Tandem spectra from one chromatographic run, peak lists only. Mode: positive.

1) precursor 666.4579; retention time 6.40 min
- 184.0740 | 100
- 125.0003 | 23
- 185.0761 | 14
- 366.1436 | 5
- 663.4368 | 5
- 379.1473 | 4
- 105.1114 | 4
- 139.1089 | 3
- 372.3444 | 3
- 646.9150 | 3
- 98.9866 | 3
- 186.0742 | 3
- 503.7216 | 3
- 550.4006 | 3
- 663.9512 | 3
- 149.0570 | 3
- 194.1277 | 3
- 237.1532 | 3
- 429.1230 | 3
- 570.2750 | 3
- 227.2378 | 2
- 337.1035 | 2
- 353.1898 | 2
- 399.2323 | 2
- 630.3696 | 2
- 215.1391 | 2
- 266.1649 | 2
- 155.1451 | 2

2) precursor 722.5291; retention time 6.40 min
- 379.1516 | 100
- 365.1351 | 64
- 380.1538 | 32
- 366.1373 | 23
- 705.4807 | 17
- 706.4755 | 16
- 707.4922 | 13
- 248.2102 | 11
- 424.2399 | 11
- 568.6902 | 10
- 500.7897 | 9
- 142.0888 | 8
- 177.1197 | 8
- 251.2008 | 8
- 641.3643 | 8
- 141.1197 | 8
- 488.6508 | 8
- 645.3381 | 8
- 189.1202 | 7
- 105.0747 | 7
- 435.2237 | 7
- 500.7363 | 7
- 664.7558 | 7
- 125.1010 | 7
- 133.0856 | 7
- 161.1254 | 7
- 261.0163 | 7
- 291.2316 | 7

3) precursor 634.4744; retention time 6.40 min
- 337.1031 | 100
- 338.1092 | 39
- 617.4308 | 32
- 339.1573 | 20
- 619.4548 | 18
- 319.2266 | 16
- 177.1102 | 15
- 291.2348 | 15
- 351.2046 | 14
- 246.9304 | 14
- 491.2807 | 13
- 618.4277 | 12
- 298.1670 | 11
- 184.0781 | 10
- 201.1629 | 10
- 221.1352 | 10
- 259.1406 | 10
- 147.0780 | 9
- 214.0178 | 9
- 303.1624 | 9
- 339.2189 | 9
- 359.1946 | 9
- 107.0835 | 9
- 340.1717 | 9
- 340.2047 | 9
- 341.2095 | 9
- 105.0665 | 8
- 128.1504 | 8

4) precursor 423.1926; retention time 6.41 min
- 263.2363 | 100
- 265.2477 | 79
- 339.2746 | 74
- 385.3023 | 72
- 420.2840 | 72
- 133.0860 | 60
- 129.0681 | 57
- 227.1209 | 57
- 403.3111 | 55
- 197.1283 | 53
- 245.2258 | 53
- 281.1382 | 53
- 97.0630 | 49
- 323.2229 | 49
- 339.1530 | 49
- 213.1577 | 47
- 221.2304 | 47
- 339.2299 | 47
- 383.1628 | 47
- 405.1950 | 47
- 173.0483 | 45
- 209.9622 | 45
- 253.2185 | 45
- 277.1124 | 45
- 290.2045 | 45
- 307.2332 | 45
- 329.2884 | 45
- 359.1870 | 45

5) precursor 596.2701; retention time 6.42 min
- 149.0594 | 100
- 163.0745 | 84
- 193.0862 | 52
- 341.1014 | 45
- 105.0338 | 38
- 342.1039 | 17
- 221.1139 | 13
- 164.0802 | 13
- 369.1322 | 12
- 194.0895 | 9
- 106.0356 | 8
- 399.1421 | 7
- 343.1059 | 6
- 150.0634 | 6
- 222.1207 | 5
- 413.1551 | 5
- 139.0854 | 5
- 177.0201 | 5
- 593.3281 | 5
- 91.0515 | 5
- 255.1456 | 5
- 287.1425 | 5
- 141.1103 | 5
- 156.0800 | 5
- 177.1100 | 5
- 400.1487 | 5
- 509.2727 | 5
- 593.9125 | 5

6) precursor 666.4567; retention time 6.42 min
- 184.0734 | 100
- 124.9995 | 19
- 209.0469 | 15
- 98.9821 | 10
- 507.5392 | 9
- 655.9351 | 9
- 104.1112 | 8
- 263.0824 | 8
- 316.7180 | 8
- 371.1646 | 8
- 663.9244 | 8
- 664.9450 | 8
- 175.1311 | 8
- 194.0999 | 8
- 215.1068 | 8
- 259.2076 | 8
- 349.2261 | 8
- 502.3690 | 8
- 219.1174 | 7
- 221.0848 | 7
- 384.1711 | 7
- 500.3712 | 7
- 622.3678 | 7
- 627.2780 | 7
- 185.0422 | 7
- 395.8719 | 7
- 570.3695 | 7
- 618.7918 | 7

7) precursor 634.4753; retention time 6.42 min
- 617.4254 | 100
- 337.1029 | 74
- 618.4274 | 47
- 365.2525 | 32
- 299.1976 | 26
- 339.1552 | 26
- 121.0647 | 25
- 491.2732 | 25
- 319.2244 | 24
- 632.3975 | 22
- 291.2318 | 21
- 365.1347 | 20
- 132.0959 | 20
- 171.1078 | 20
- 191.1391 | 20
- 133.0847 | 19
- 252.1753 | 19
- 558.1846 | 18
- 143.0882 | 17
- 188.1028 | 17
- 235.1366 | 17
- 472.3682 | 17
- 501.5905 | 17
- 136.0886 | 17
- 142.0839 | 17
- 619.4300 | 17
- 147.0779 | 16
- 175.1127 | 16

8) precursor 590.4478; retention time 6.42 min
- 573.3968 | 100
- 574.3956 | 43
- 291.2310 | 29
- 247.2072 | 23
- 588.3356 | 21
- 91.0534 | 20
- 335.2634 | 18
- 447.2585 | 17
- 165.0889 | 16
- 379.2901 | 16
- 455.3733 | 16
- 166.0893 | 15
- 379.1474 | 15
- 135.1278 | 14
- 310.1638 | 14
- 448.2608 | 14
- 575.4199 | 14
- 131.0884 | 13
- 227.1297 | 13
- 307.2574 | 13
- 399.2018 | 13
- 145.1018 | 12
- 200.1010 | 12
- 244.9938 | 12
- 409.1705 | 12
- 528.2978 | 12
- 103.0727 | 12
- 149.0981 | 12

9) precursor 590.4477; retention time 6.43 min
- 573.3983 | 100
- 447.2581 | 32
- 574.4037 | 28
- 177.1121 | 23
- 133.0832 | 21
- 575.4097 | 18
- 448.2625 | 18
- 367.2157 | 15
- 291.2301 | 14
- 560.3425 | 13
- 221.1358 | 13
- 309.1806 | 12
- 335.2611 | 11
- 273.2288 | 10
- 175.0957 | 10
- 578.8718 | 10
- 379.1575 | 9
- 424.2886 | 9
- 452.9622 | 9
- 91.0553 | 9
- 274.2216 | 9
- 569.4090 | 9
- 421.2390 | 9
- 253.1440 | 8
- 265.0910 | 8
- 568.7797 | 8
- 588.4016 | 8
- 149.0967 | 8

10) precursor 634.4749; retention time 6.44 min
- 617.4220 | 100
- 337.1039 | 50
- 221.1373 | 44
- 618.4252 | 43
- 454.3499 | 40
- 177.1153 | 35
- 339.1600 | 34
- 121.0633 | 32
- 247.2036 | 30
- 619.4203 | 26
- 471.3793 | 25
- 475.2290 | 25
- 195.1316 | 24
- 389.0655 | 24
- 134.0897 | 23
- 451.2375 | 23
- 157.1025 | 22
- 255.8224 | 22
- 228.1316 | 21
- 265.1615 | 21
- 381.1413 | 21
- 421.3695 | 21
- 461.7467 | 21
- 462.2852 | 21
- 94.0756 | 20
- 107.0484 | 20
- 138.0938 | 20
- 218.1060 | 19

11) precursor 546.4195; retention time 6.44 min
- 529.3710 | 100
- 530.3737 | 32
- 403.2345 | 31
- 221.1339 | 25
- 291.2323 | 19
- 337.0998 | 15
- 177.1098 | 15
- 133.0862 | 14
- 297.1742 | 13
- 108.0918 | 12
- 253.1419 | 12
- 335.2648 | 12
- 531.3798 | 12
- 224.1818 | 11
- 515.4711 | 11
- 343.2291 | 11
- 463.1962 | 11
- 132.0965 | 10
- 119.0863 | 10
- 175.1074 | 10
- 233.1317 | 10
- 507.2972 | 10
- 105.0684 | 9
- 159.1232 | 9
- 165.0921 | 9
- 405.2445 | 9
- 423.3125 | 9
- 468.3496 | 9

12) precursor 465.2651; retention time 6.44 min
- 385.2917 | 100
- 463.3026 | 93
- 386.2904 | 21
- 210.1262 | 10
- 363.2299 | 10
- 236.1651 | 10
- 332.1372 | 10
- 442.1985 | 9
- 282.2792 | 8
- 387.2049 | 8
- 120.0907 | 8
- 279.2078 | 8
- 134.0885 | 7
- 200.0869 | 7
- 193.0901 | 7
- 210.0685 | 7
- 220.0542 | 7
- 351.1942 | 7
- 363.1844 | 7
- 119.0819 | 7
- 186.1229 | 7
- 243.1053 | 7
- 288.2768 | 7
- 365.2827 | 7
- 463.2475 | 7
- 221.1498 | 6
- 243.1456 | 6
- 337.1017 | 6

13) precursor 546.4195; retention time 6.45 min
- 529.3729 | 100
- 530.3761 | 29
- 403.2314 | 24
- 291.2321 | 18
- 133.0857 | 17
- 177.1129 | 15
- 337.1031 | 13
- 404.2352 | 13
- 531.3743 | 12
- 335.2534 | 9
- 188.1016 | 8
- 221.1374 | 7
- 209.1173 | 7
- 469.3360 | 7
- 315.1835 | 7
- 467.3322 | 6
- 338.0984 | 6
- 359.2077 | 5
- 511.3667 | 5
- 134.0943 | 5
- 121.0633 | 4
- 527.0052 | 4
- 271.1487 | 4
- 394.2042 | 4
- 407.7721 | 4
- 544.3546 | 4
- 143.1173 | 4
- 212.1311 | 4

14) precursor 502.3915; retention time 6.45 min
- 485.3480 | 100
- 359.2056 | 47
- 486.3443 | 32
- 487.3504 | 31
- 271.1572 | 23
- 291.2335 | 21
- 177.1098 | 20
- 133.0863 | 19
- 121.0667 | 17
- 247.2059 | 14
- 360.2082 | 13
- 122.0663 | 12
- 166.0918 | 12
- 192.1106 | 12
- 470.2664 | 12
- 329.1799 | 11
- 119.0863 | 11
- 391.7566 | 11
- 468.2292 | 11
- 474.2847 | 11
- 103.0505 | 10
- 153.0004 | 10
- 335.2578 | 10
- 121.1060 | 9
- 299.1563 | 9
- 443.3324 | 9
- 482.3770 | 9
- 107.0834 | 9

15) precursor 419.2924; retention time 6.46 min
- 163.0749 | 100
- 105.0342 | 34
- 164.0786 | 29
- 106.0360 | 8
- 165.0799 | 6
- 177.1127 | 5
- 338.1685 | 5
- 162.8866 | 5
- 144.0793 | 5
- 155.0979 | 5
- 127.1514 | 4
- 107.0443 | 4
- 175.1127 | 4
- 239.1491 | 4
- 271.2554 | 4
- 333.1544 | 4
- 375.2681 | 4
- 221.1244 | 4
- 416.3240 | 4
- 188.1028 | 4
- 298.1530 | 4
- 339.9918 | 4
- 357.2824 | 4
- 417.3444 | 4
- 112.0803 | 4
- 142.9978 | 4
- 386.0049 | 4
- 416.2046 | 3

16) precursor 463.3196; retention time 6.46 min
- 385.2935 | 100
- 377.1896 | 62
- 461.2877 | 44
- 386.2899 | 40
- 363.3056 | 32
- 427.2343 | 32
- 243.1581 | 31
- 311.2502 | 30
- 445.3506 | 29
- 125.0542 | 28
- 444.3209 | 28
- 121.0973 | 26
- 141.1139 | 26
- 191.1061 | 26
- 287.1269 | 26
- 293.1176 | 26
- 207.0881 | 25
- 310.1393 | 25
- 114.9740 | 24
- 216.0818 | 24
- 284.1866 | 24
- 301.2060 | 24
- 199.0954 | 23
- 241.0853 | 23
- 335.2535 | 23
- 383.1352 | 23
- 397.1561 | 23
- 399.2613 | 23

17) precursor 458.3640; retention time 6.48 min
- 441.3205 | 100
- 315.1801 | 83
- 442.3263 | 35
- 316.1877 | 31
- 291.2354 | 17
- 177.1105 | 12
- 165.0901 | 12
- 253.1440 | 12
- 133.0840 | 12
- 310.0930 | 11
- 265.1634 | 10
- 335.2524 | 10
- 369.1638 | 10
- 363.3084 | 10
- 227.1238 | 9
- 443.3221 | 9
- 89.0384 | 8
- 103.0586 | 8
- 209.1175 | 8
- 118.0796 | 7
- 183.0974 | 7
- 191.1116 | 7
- 403.2401 | 7
- 247.2033 | 7
- 369.3488 | 7
- 122.0685 | 7
- 162.9526 | 7
- 309.0881 | 7

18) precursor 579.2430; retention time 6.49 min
- 163.0751 | 100
- 149.0595 | 90
- 193.0856 | 54
- 105.0333 | 53
- 150.0638 | 16
- 221.1169 | 14
- 399.1444 | 9
- 576.4177 | 9
- 106.0371 | 9
- 194.0922 | 8
- 341.1052 | 8
- 577.3260 | 7
- 133.0836 | 7
- 164.0785 | 7
- 309.1948 | 6
- 571.8926 | 5
- 400.1509 | 5
- 342.1068 | 4
- 572.8997 | 4
- 298.1738 | 4
- 342.7654 | 4
- 574.3724 | 4
- 254.1463 | 4
- 472.2909 | 3
- 155.1030 | 3
- 268.2090 | 3
- 312.2368 | 3
- 575.4221 | 3

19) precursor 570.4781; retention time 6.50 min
- 553.4265 | 100
- 554.4353 | 30
- 371.2283 | 28
- 372.2317 | 23
- 353.2144 | 19
- 568.4391 | 17
- 315.2852 | 16
- 426.2118 | 16
- 221.1394 | 15
- 307.2122 | 15
- 117.0943 | 14
- 564.3647 | 14
- 309.2822 | 14
- 455.7045 | 14
- 141.0904 | 13
- 354.2228 | 13
- 410.1848 | 13
- 538.3257 | 13
- 551.4222 | 13
- 243.0838 | 13
- 335.2027 | 13
- 539.3642 | 13
- 113.1374 | 12
- 177.1127 | 12
- 263.2406 | 12
- 383.2366 | 12
- 115.9632 | 12
- 175.0759 | 12

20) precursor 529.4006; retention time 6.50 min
- 526.4310 | 100
- 527.4350 | 72
- 527.3016 | 39
- 526.6861 | 35
- 520.8647 | 32
- 510.4043 | 31
- 526.3136 | 29
- 509.3983 | 28
- 411.3071 | 27
- 508.3730 | 27
- 245.1388 | 25
- 521.3746 | 25
- 227.1224 | 22
- 292.2368 | 21
- 377.2003 | 21
- 391.3594 | 21
- 527.3391 | 21
- 527.8730 | 21
- 271.2685 | 20
- 113.1352 | 20
- 171.1053 | 20
- 264.1543 | 20
- 95.0830 | 19
- 204.1971 | 19
- 298.1768 | 19
- 449.3603 | 19
- 157.1051 | 18
- 239.1506 | 18

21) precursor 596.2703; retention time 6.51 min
- 163.0754 | 100
- 149.0599 | 69
- 341.1026 | 41
- 193.0860 | 38
- 105.0336 | 23
- 369.1336 | 13
- 221.1179 | 12
- 164.0780 | 12
- 399.1452 | 12
- 150.0625 | 11
- 342.1049 | 5
- 370.1385 | 4
- 194.0896 | 4
- 400.1484 | 4
- 106.0359 | 3
- 343.1039 | 3
- 579.2209 | 2

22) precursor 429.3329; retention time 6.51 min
- 411.3561 | 100
- 317.2810 | 40
- 394.3595 | 33
- 119.0820 | 30
- 412.3652 | 29
- 393.3496 | 25
- 369.1350 | 24
- 411.3213 | 24
- 164.0280 | 23
- 175.0918 | 23
- 253.1299 | 23
- 322.2238 | 23
- 274.2305 | 23
- 133.0604 | 22
- 145.0140 | 22
- 227.8016 | 22
- 365.1312 | 22
- 413.3803 | 22
- 124.0780 | 21
- 145.1023 | 21
- 165.0967 | 21
- 197.1319 | 21
- 233.0591 | 21
- 243.2170 | 21
- 133.0822 | 20
- 177.1075 | 20
- 202.0549 | 20
- 271.2175 | 20

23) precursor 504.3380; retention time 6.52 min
- 407.3374 | 100
- 424.3639 | 49
- 408.3406 | 29
- 133.0849 | 13
- 239.1483 | 12
- 425.3679 | 11
- 409.3432 | 9
- 177.1113 | 8
- 359.2068 | 8
- 240.1572 | 8
- 486.3461 | 6
- 164.0764 | 6
- 217.0534 | 6
- 484.4002 | 6
- 485.3442 | 5
- 405.7715 | 5
- 139.9779 | 5
- 321.2884 | 5
- 502.3214 | 5
- 208.1367 | 5
- 472.2997 | 5
- 211.1294 | 5
- 232.0767 | 5
- 303.1901 | 5
- 319.1857 | 5
- 123.0150 | 4
- 258.9006 | 4
- 284.1767 | 4

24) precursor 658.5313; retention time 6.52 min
- 641.4840 | 100
- 642.4852 | 36
- 133.0871 | 28
- 459.2772 | 28
- 656.4943 | 26
- 621.4250 | 25
- 639.4261 | 25
- 135.0978 | 22
- 637.9500 | 20
- 191.1832 | 20
- 277.1885 | 20
- 282.1494 | 19
- 309.0830 | 19
- 365.1373 | 19
- 469.3349 | 19
- 640.4454 | 19
- 245.1559 | 18
- 492.2746 | 18
- 125.0988 | 17
- 185.0965 | 17
- 237.1287 | 17
- 244.1762 | 17
- 303.1866 | 17
- 337.2408 | 17
- 125.1344 | 17
- 145.0978 | 17
- 146.0958 | 17
- 177.1104 | 17

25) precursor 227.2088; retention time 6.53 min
- 209.1899 | 100
- 191.1803 | 96
- 135.1160 | 80
- 125.0962 | 59
- 139.1111 | 59
- 192.1819 | 49
- 121.1004 | 42
- 153.1281 | 42
- 109.1011 | 30
- 107.0836 | 29
- 167.1435 | 28
- 149.1321 | 26
- 111.1175 | 25
- 111.0794 | 20
- 95.0850 | 19
- 163.9410 | 16
- 123.1158 | 15
- 136.1183 | 15
- 140.1144 | 15
- 97.0678 | 14
- 91.0527 | 14
- 186.9605 | 14
- 137.0972 | 11
- 171.1401 | 11
- 98.0350 | 10
- 163.1532 | 10
- 167.1760 | 10
- 179.0656 | 10

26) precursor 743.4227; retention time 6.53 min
- 483.3671 | 100
- 484.3683 | 36
- 427.1508 | 14
- 337.1039 | 12
- 428.1507 | 10
- 729.5396 | 10
- 125.0967 | 10
- 227.1278 | 6
- 195.1151 | 6
- 485.3741 | 6
- 693.4582 | 6
- 743.4262 | 6
- 506.1653 | 5
- 483.5002 | 5
- 101.0981 | 5
- 597.4843 | 5
- 311.2189 | 4
- 313.2663 | 4
- 124.1222 | 4
- 180.1314 | 4
- 347.1524 | 4
- 109.1021 | 4
- 175.1181 | 4
- 241.1719 | 4
- 460.2658 | 4
- 501.2302 | 4
- 666.0994 | 4
- 739.5080 | 4

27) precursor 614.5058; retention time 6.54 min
- 597.4553 | 100
- 612.4620 | 68
- 598.4503 | 54
- 177.1137 | 49
- 265.1612 | 45
- 371.2223 | 33
- 599.4753 | 33
- 165.0864 | 26
- 199.1236 | 26
- 243.1458 | 25
- 113.1331 | 24
- 299.2081 | 24
- 481.7661 | 24
- 585.0308 | 24
- 233.0681 | 23
- 117.0986 | 22
- 207.1426 | 22
- 298.2459 | 22
- 303.2039 | 22
- 169.1060 | 21
- 176.8826 | 21
- 177.9844 | 21
- 252.1344 | 21
- 341.2506 | 21
- 353.2020 | 21
- 365.1351 | 21
- 366.1424 | 21
- 486.0392 | 21

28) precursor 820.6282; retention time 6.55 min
- 817.5840 | 100
- 803.5748 | 87
- 133.0839 | 66
- 804.5814 | 49
- 177.1122 | 44
- 221.1381 | 38
- 818.5926 | 32
- 635.3761 | 31
- 817.5314 | 29
- 805.5662 | 28
- 194.1110 | 27
- 216.9538 | 27
- 331.1635 | 27
- 368.2148 | 27
- 427.3002 | 27
- 166.0714 | 26
- 197.0054 | 26
- 310.1954 | 26
- 383.1314 | 26
- 511.3224 | 26
- 577.3472 | 26
- 691.8149 | 26
- 165.0890 | 24
- 265.0113 | 24
- 340.2009 | 24
- 479.2078 | 24
- 583.2430 | 24
- 604.3026 | 24

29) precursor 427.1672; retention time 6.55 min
- 305.1136 | 100
- 329.1892 | 35
- 221.1403 | 27
- 306.1198 | 22
- 318.2012 | 20
- 233.0691 | 19
- 403.1722 | 18
- 301.2509 | 15
- 314.0628 | 15
- 102.0699 | 15
- 189.0394 | 15
- 111.0492 | 14
- 282.1892 | 13
- 314.2179 | 13
- 105.0711 | 12
- 141.1609 | 12
- 157.1226 | 12
- 265.2508 | 12
- 320.2129 | 12
- 133.0884 | 12
- 319.1927 | 12
- 353.2476 | 12
- 424.2724 | 12
- 112.9893 | 11
- 231.0539 | 11
- 261.2604 | 11
- 291.2010 | 11
- 308.1713 | 11

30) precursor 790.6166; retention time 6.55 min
- 774.5629 | 100
- 773.5598 | 83
- 775.5699 | 78
- 177.1100 | 48
- 117.0900 | 37
- 229.1479 | 33
- 402.2346 | 31
- 163.0795 | 29
- 624.2990 | 29
- 221.0317 | 28
- 327.2062 | 28
- 136.0701 | 27
- 171.0350 | 27
- 299.1186 | 27
- 564.2797 | 27
- 113.1331 | 26
- 133.0858 | 26
- 204.0466 | 26
- 263.1599 | 26
- 297.1104 | 26
- 396.1410 | 26
- 615.1572 | 26
- 223.1650 | 24
- 353.2274 | 24
- 441.2765 | 24
- 708.2695 | 24
- 115.0892 | 23
- 213.1721 | 23

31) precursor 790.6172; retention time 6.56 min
- 773.5590 | 100
- 133.0859 | 54
- 177.1134 | 38
- 774.5573 | 33
- 427.1550 | 30
- 315.2887 | 26
- 745.3481 | 21
- 285.1579 | 20
- 787.4678 | 19
- 788.4499 | 19
- 324.7044 | 18
- 776.5703 | 18
- 412.8913 | 17
- 420.2443 | 17
- 493.3206 | 17
- 363.8520 | 16
- 161.0951 | 16
- 371.2448 | 16
- 767.6095 | 16
- 775.5754 | 16
- 107.0855 | 15
- 611.5728 | 15
- 734.8118 | 15
- 457.2679 | 14
- 569.3115 | 14
- 573.3577 | 14
- 629.9105 | 14
- 648.2608 | 14

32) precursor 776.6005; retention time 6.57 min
- 759.5363 | 100
- 315.2926 | 59
- 760.5553 | 35
- 133.0871 | 29
- 774.5667 | 26
- 397.2500 | 25
- 448.7369 | 25
- 100.0851 | 24
- 265.1749 | 24
- 301.2840 | 24
- 318.2167 | 24
- 528.5632 | 24
- 466.3256 | 23
- 495.2523 | 23
- 739.4919 | 23
- 773.5539 | 23
- 265.1102 | 22
- 641.2686 | 22
- 272.2750 | 21
- 283.1822 | 21
- 361.1718 | 21
- 165.0916 | 20
- 264.1544 | 20
- 271.2568 | 20
- 434.3365 | 20
- 481.5437 | 20
- 491.3134 | 20
- 607.3956 | 20

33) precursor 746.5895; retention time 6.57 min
- 729.5382 | 100
- 177.1138 | 41
- 265.1680 | 41
- 483.3613 | 36
- 730.5400 | 34
- 427.1514 | 30
- 221.1390 | 28
- 547.3326 | 28
- 429.1552 | 26
- 315.2983 | 26
- 353.2156 | 26
- 316.2867 | 22
- 133.0861 | 18
- 219.1205 | 18
- 731.5348 | 18
- 189.1122 | 16
- 744.5605 | 16
- 123.1164 | 16
- 605.6036 | 16
- 298.7440 | 14
- 311.1838 | 14
- 397.2438 | 14
- 744.4582 | 14
- 227.2408 | 14
- 484.3623 | 14
- 597.2900 | 14
- 711.4428 | 14
- 309.1960 | 13

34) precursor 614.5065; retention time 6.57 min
- 597.4553 | 100
- 415.2495 | 38
- 133.0868 | 34
- 598.4537 | 26
- 161.1153 | 18
- 309.1905 | 16
- 416.2536 | 16
- 319.2263 | 15
- 221.1411 | 15
- 583.3997 | 14
- 397.1350 | 14
- 414.7680 | 13
- 595.4547 | 13
- 612.4725 | 13
- 210.1120 | 13
- 549.8317 | 13
- 563.3782 | 13
- 603.4233 | 12
- 233.0725 | 12
- 265.1673 | 12
- 357.2115 | 12
- 223.1592 | 11
- 282.1693 | 11
- 439.3814 | 11
- 235.1124 | 11
- 297.2511 | 11
- 107.0855 | 10
- 109.0615 | 10

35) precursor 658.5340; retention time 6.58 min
- 641.4826 | 100
- 459.2793 | 47
- 642.4872 | 41
- 365.1320 | 38
- 177.1138 | 30
- 221.1396 | 25
- 640.4177 | 23
- 443.2490 | 20
- 482.3879 | 20
- 105.0681 | 19
- 421.3251 | 19
- 121.0996 | 18
- 536.4408 | 18
- 621.4361 | 17
- 265.1570 | 17
- 135.1163 | 16
- 189.1160 | 16
- 241.1514 | 16
- 285.1260 | 16
- 376.2550 | 16
- 639.4639 | 16
- 147.0876 | 15
- 213.1112 | 15
- 227.1059 | 15
- 337.1129 | 15
- 415.3108 | 15
- 458.2675 | 15
- 637.5533 | 15

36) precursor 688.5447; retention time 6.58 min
- 671.4935 | 100
- 133.0863 | 68
- 221.1386 | 45
- 672.4965 | 40
- 685.5059 | 31
- 301.2681 | 27
- 315.2920 | 25
- 177.1141 | 21
- 353.2211 | 20
- 265.1624 | 18
- 345.2993 | 16
- 309.1902 | 15
- 257.2468 | 14
- 686.5079 | 14
- 117.0900 | 13
- 365.1328 | 13
- 283.2669 | 12
- 465.2957 | 12
- 227.2363 | 11
- 303.2870 | 11
- 316.2901 | 11
- 673.4988 | 10
- 503.3061 | 10
- 682.4717 | 10
- 113.1310 | 9
- 295.1761 | 9
- 495.3888 | 9
- 605.3099 | 9

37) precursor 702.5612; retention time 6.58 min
- 685.5118 | 100
- 365.1346 | 62
- 686.5140 | 39
- 163.0756 | 33
- 503.3061 | 26
- 265.1607 | 25
- 315.2875 | 25
- 687.5198 | 20
- 133.0858 | 18
- 245.1421 | 18
- 343.1543 | 18
- 131.0748 | 17
- 271.2549 | 16
- 221.1374 | 15
- 359.2145 | 14
- 177.1148 | 14
- 361.1906 | 13
- 205.1500 | 12
- 227.2415 | 12
- 549.3188 | 11
- 193.0626 | 10
- 117.0878 | 9
- 251.2008 | 9
- 267.0680 | 9
- 459.2924 | 9
- 219.1234 | 9
- 234.0739 | 9
- 341.2285 | 9

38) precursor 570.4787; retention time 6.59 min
- 553.4292 | 100
- 371.2273 | 33
- 554.4338 | 32
- 133.0858 | 25
- 221.1365 | 20
- 555.4182 | 20
- 315.2907 | 18
- 177.1136 | 14
- 467.3694 | 11
- 232.1281 | 10
- 549.8176 | 10
- 283.1730 | 9
- 428.2625 | 9
- 551.3943 | 9
- 115.9739 | 9
- 141.1636 | 9
- 155.0956 | 9
- 262.1336 | 9
- 287.1843 | 9
- 482.3074 | 9
- 538.3422 | 9
- 285.2234 | 8
- 353.7477 | 8
- 469.2583 | 8
- 103.0364 | 8
- 271.2490 | 8
- 295.2456 | 8
- 353.2094 | 8

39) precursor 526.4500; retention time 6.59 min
- 509.4042 | 100
- 327.2014 | 36
- 510.4049 | 18
- 133.0860 | 17
- 271.2606 | 17
- 177.1100 | 13
- 221.1397 | 11
- 309.1881 | 10
- 507.3801 | 9
- 265.1675 | 9
- 239.1437 | 9
- 127.1463 | 8
- 134.0891 | 7
- 315.2942 | 7
- 428.2584 | 7
- 227.1280 | 6
- 508.4088 | 6
- 385.2105 | 6
- 316.2875 | 5
- 124.0832 | 5
- 155.0986 | 5
- 421.3535 | 5
- 437.2791 | 5
- 203.1728 | 5
- 188.1084 | 5
- 210.1148 | 4
- 403.7034 | 4
- 425.2253 | 4

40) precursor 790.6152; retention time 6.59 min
- 773.5617 | 100
- 774.5813 | 38
- 133.0869 | 32
- 309.1890 | 32
- 315.2915 | 23
- 267.1796 | 22
- 469.8959 | 21
- 353.2088 | 19
- 470.3011 | 19
- 775.5602 | 18
- 524.2341 | 18
- 227.1274 | 17
- 488.2816 | 17
- 150.9612 | 16
- 190.1207 | 16
- 274.1086 | 16
- 279.2013 | 16
- 316.8491 | 16
- 597.4357 | 16
- 277.0957 | 16
- 194.1055 | 15
- 355.2338 | 15
- 745.3045 | 15
- 333.2980 | 14
- 400.3985 | 14
- 307.0659 | 14
- 423.1553 | 14
- 111.1184 | 13

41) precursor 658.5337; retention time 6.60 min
- 641.4849 | 100
- 642.4788 | 45
- 221.1374 | 40
- 459.2783 | 33
- 315.2885 | 32
- 177.1125 | 31
- 133.0842 | 23
- 271.2618 | 22
- 265.1648 | 19
- 643.4860 | 19
- 397.2404 | 15
- 561.3876 | 12
- 134.0909 | 9
- 163.0727 | 9
- 183.2120 | 8
- 415.2694 | 8
- 117.0943 | 8
- 127.1522 | 8
- 366.1384 | 8
- 283.1736 | 7
- 178.1157 | 7
- 353.2225 | 7
- 365.1393 | 7
- 465.3831 | 7
- 623.4666 | 7
- 655.4266 | 7
- 656.4930 | 7
- 157.0902 | 7

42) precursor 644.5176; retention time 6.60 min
- 627.4670 | 100
- 628.4664 | 51
- 257.2475 | 39
- 641.4826 | 27
- 177.1108 | 22
- 265.1655 | 21
- 459.2816 | 20
- 213.2214 | 16
- 331.2285 | 16
- 561.3990 | 16
- 642.4883 | 16
- 133.0865 | 15
- 353.2252 | 14
- 629.4705 | 14
- 221.1376 | 13
- 430.3653 | 13
- 415.2541 | 13
- 315.2853 | 12
- 411.3546 | 12
- 597.4673 | 12
- 637.9480 | 12
- 429.3870 | 12
- 301.2734 | 11
- 562.4128 | 11
- 316.2971 | 11
- 345.3690 | 10
- 365.1391 | 10
- 435.3232 | 10

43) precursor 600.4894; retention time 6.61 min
- 583.4424 | 100
- 584.4429 | 46
- 517.3716 | 32
- 415.2487 | 29
- 518.3747 | 27
- 177.1109 | 26
- 133.0846 | 17
- 257.2464 | 15
- 301.2735 | 15
- 309.1920 | 14
- 221.1365 | 11
- 365.1329 | 10
- 598.4644 | 10
- 597.4575 | 10
- 258.2527 | 10
- 585.4492 | 9
- 519.3774 | 9
- 265.1614 | 9
- 539.4188 | 7
- 169.1961 | 7
- 178.1179 | 6
- 213.2197 | 6
- 416.2529 | 6
- 451.3661 | 6
- 495.3851 | 6
- 127.1485 | 5
- 134.0891 | 5
- 302.2812 | 5

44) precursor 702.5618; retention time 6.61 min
- 365.1327 | 100
- 685.5099 | 91
- 686.5134 | 79
- 163.0729 | 52
- 133.0877 | 46
- 343.1606 | 46
- 315.2894 | 36
- 265.1653 | 31
- 271.2642 | 29
- 105.0383 | 28
- 227.1238 | 26
- 503.3109 | 22
- 221.1316 | 21
- 681.6705 | 19
- 699.4710 | 17
- 217.9183 | 16
- 361.8672 | 14
- 373.2181 | 14
- 217.1383 | 13
- 283.1753 | 13
- 472.3038 | 13
- 521.5924 | 13
- 668.3898 | 13
- 152.8898 | 13
- 164.0712 | 13
- 242.9690 | 13
- 288.1757 | 13
- 440.2776 | 13

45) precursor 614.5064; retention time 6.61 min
- 597.4573 | 100
- 598.4601 | 25
- 415.2528 | 21
- 599.4600 | 18
- 133.0859 | 15
- 177.1125 | 14
- 271.2613 | 11
- 265.1671 | 10
- 277.0932 | 10
- 315.2961 | 9
- 533.3448 | 8
- 221.1403 | 7
- 553.4309 | 7
- 337.1089 | 6
- 127.1462 | 5
- 309.1893 | 5
- 397.2390 | 4
- 509.4076 | 4
- 597.3334 | 4
- 399.3593 | 4
- 327.1947 | 4
- 612.4617 | 4
- 331.2134 | 4
- 227.2378 | 4
- 416.2590 | 4
- 113.1329 | 4
- 183.2158 | 4
- 272.2614 | 4

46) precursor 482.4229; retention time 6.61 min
- 465.3769 | 100
- 283.1739 | 52
- 466.3837 | 29
- 133.0864 | 28
- 265.1577 | 19
- 284.1743 | 14
- 177.1115 | 13
- 221.1366 | 13
- 141.1157 | 12
- 467.3841 | 11
- 113.1319 | 9
- 421.3505 | 9
- 175.0917 | 9
- 199.1247 | 9
- 155.0980 | 8
- 309.1962 | 7
- 144.0827 | 7
- 393.7702 | 7
- 127.0073 | 6
- 178.1134 | 6
- 387.7687 | 6
- 468.3882 | 6
- 412.3297 | 6
- 268.1177 | 5
- 396.1568 | 5
- 322.1762 | 5
- 345.2323 | 5
- 348.7210 | 5

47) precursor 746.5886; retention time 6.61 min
- 729.5361 | 100
- 730.5408 | 85
- 547.3345 | 34
- 133.0852 | 30
- 265.1608 | 25
- 183.2122 | 22
- 353.2168 | 22
- 691.4250 | 21
- 447.7979 | 19
- 268.1015 | 17
- 117.0897 | 16
- 276.1631 | 16
- 315.2883 | 16
- 731.5418 | 16
- 283.2623 | 15
- 305.2151 | 15
- 227.0579 | 15
- 267.1745 | 14
- 299.0773 | 14
- 565.2435 | 14
- 145.0163 | 13
- 147.1116 | 13
- 227.1304 | 13
- 259.0988 | 13
- 284.2570 | 13
- 508.3549 | 13
- 586.4549 | 13
- 624.2939 | 13

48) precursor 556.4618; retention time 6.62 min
- 539.4152 | 100
- 177.1109 | 24
- 540.4174 | 24
- 133.0859 | 18
- 371.2271 | 15
- 301.2742 | 13
- 257.2461 | 11
- 221.1378 | 10
- 163.0755 | 9
- 554.4360 | 9
- 541.4242 | 6
- 213.2219 | 5
- 327.1995 | 5
- 265.1665 | 4
- 353.2158 | 4
- 169.1972 | 4
- 553.4219 | 4
- 495.3871 | 4
- 451.3608 | 4
- 309.1889 | 4
- 549.8890 | 4
- 161.1167 | 3
- 521.3555 | 3
- 178.1168 | 3
- 222.1418 | 3
- 283.1725 | 3
- 372.2252 | 3
- 183.2145 | 3

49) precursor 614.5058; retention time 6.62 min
- 597.4579 | 100
- 598.4580 | 32
- 415.2526 | 27
- 133.0845 | 17
- 553.4310 | 16
- 337.1059 | 11
- 271.2639 | 10
- 599.4551 | 10
- 416.2587 | 10
- 581.4440 | 8
- 357.2265 | 8
- 221.1384 | 8
- 371.2231 | 7
- 315.2896 | 7
- 113.1310 | 7
- 327.2004 | 6
- 309.1903 | 6
- 353.2192 | 6
- 429.3866 | 6
- 177.1132 | 6
- 251.0779 | 6
- 171.1131 | 5
- 283.1783 | 5
- 359.3151 | 5
- 541.3516 | 5
- 172.8052 | 5
- 259.1982 | 5
- 296.1038 | 5

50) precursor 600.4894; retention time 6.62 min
- 583.4418 | 100
- 365.1335 | 32
- 517.3688 | 31
- 584.4439 | 31
- 518.3721 | 30
- 133.0865 | 26
- 177.1116 | 18
- 257.2456 | 14
- 301.2727 | 14
- 415.2515 | 14
- 221.1373 | 13
- 598.4592 | 12
- 598.2233 | 12
- 309.1943 | 11
- 265.1620 | 10
- 371.2427 | 10
- 366.1424 | 10
- 416.2451 | 10
- 597.4587 | 10
- 417.2498 | 9
- 585.4332 | 9
- 269.2552 | 8
- 199.1292 | 8
- 169.1965 | 8
- 434.2411 | 8
- 294.9485 | 7
- 326.3222 | 7
- 405.7554 | 7

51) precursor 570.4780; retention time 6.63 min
- 553.4319 | 100
- 554.4341 | 35
- 371.2289 | 28
- 177.1113 | 19
- 133.0850 | 11
- 555.4369 | 10
- 221.1391 | 9
- 309.1905 | 9
- 315.2888 | 8
- 271.2631 | 8
- 377.3201 | 8
- 227.2323 | 7
- 265.1624 | 6
- 372.2348 | 6
- 127.1463 | 5
- 316.2915 | 4
- 239.1430 | 4
- 283.1746 | 4
- 178.1170 | 4
- 327.2058 | 4
- 134.0952 | 4
- 423.2412 | 4
- 135.1001 | 4
- 228.2387 | 3
- 105.0298 | 3
- 340.7219 | 3
- 227.2647 | 3
- 359.3125 | 3

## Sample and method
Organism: Homo sapiens
Instrument: maXis
Preparation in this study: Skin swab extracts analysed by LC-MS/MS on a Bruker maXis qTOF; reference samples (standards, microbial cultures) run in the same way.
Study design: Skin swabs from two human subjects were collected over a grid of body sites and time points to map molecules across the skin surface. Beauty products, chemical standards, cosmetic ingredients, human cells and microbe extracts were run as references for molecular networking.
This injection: material: skin swab
Project: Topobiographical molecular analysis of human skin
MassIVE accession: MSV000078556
